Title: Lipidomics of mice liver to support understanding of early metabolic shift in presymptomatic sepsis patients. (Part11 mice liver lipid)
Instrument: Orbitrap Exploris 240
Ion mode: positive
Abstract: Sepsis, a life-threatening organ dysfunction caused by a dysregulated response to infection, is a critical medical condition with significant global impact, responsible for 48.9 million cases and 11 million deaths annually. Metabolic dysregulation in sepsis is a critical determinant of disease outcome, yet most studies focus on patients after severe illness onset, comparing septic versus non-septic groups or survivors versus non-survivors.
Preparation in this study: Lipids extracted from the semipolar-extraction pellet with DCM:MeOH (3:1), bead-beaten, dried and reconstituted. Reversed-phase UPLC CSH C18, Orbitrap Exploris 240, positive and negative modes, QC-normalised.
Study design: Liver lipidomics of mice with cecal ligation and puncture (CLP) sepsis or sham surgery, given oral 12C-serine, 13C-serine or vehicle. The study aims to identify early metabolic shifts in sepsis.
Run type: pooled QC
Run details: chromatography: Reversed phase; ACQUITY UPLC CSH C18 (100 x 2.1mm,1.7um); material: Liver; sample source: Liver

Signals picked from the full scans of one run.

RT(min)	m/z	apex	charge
14.21	299.062	2.5e6	-
14.21	355.070	2.4e6	-
14.21	1279.341	2.1e6	-
14.21	268.979	1.7e6	-
14.21	323.847	1.5e6	-
14.21	324.346	1.3e6	-
14.21	324.097	1.2e6	2
14.21	323.597	1.1e6	-
14.21	1365.436	1.1e6	-
14.21	324.336	9.1e5	-
14.21	1343.329	8.9e5	-
14.21	323.835	8.5e5	-
14.21	1205.373	7.3e5	-
14.22	1310.379	2.1e6	-
14.22	1366.441	1.7e6	-
14.22	225.043	9.7e5	-
14.23	1280.358	3.4e6	-
14.23	1320.381	2.1e6	-
14.23	837.681	1.7e6	-
14.23	1309.380	1.3e6	-
14.23	1151.308	8.6e5	1
14.24	1146.334	9.0e5	-
14.24	1042.334	7.7e5	-
14.25	1216.065	5.1e6	1
14.25	635.501	4.8e6	1
14.25	1162.344	2.7e6	1
14.25	1160.348	2.3e6	1
14.25	1148.319	1.5e6	-
14.25	1356.324	1.3e6	-
14.25	1446.380	1.1e6	-
14.25	656.619	9.9e5	-
14.25	1412.377	8.3e5	1
14.25	722.528	7.0e5	-
14.25	1371.368	5.2e5	-
14.25	1190.262	4.9e5	-
14.26	642.603	1.2e6	-
14.26	687.514	1.1e6	-
14.26	1310.301	1.0e6	1
14.26	1308.300	8.2e5	-
14.26	1229.306	8.1e5	-
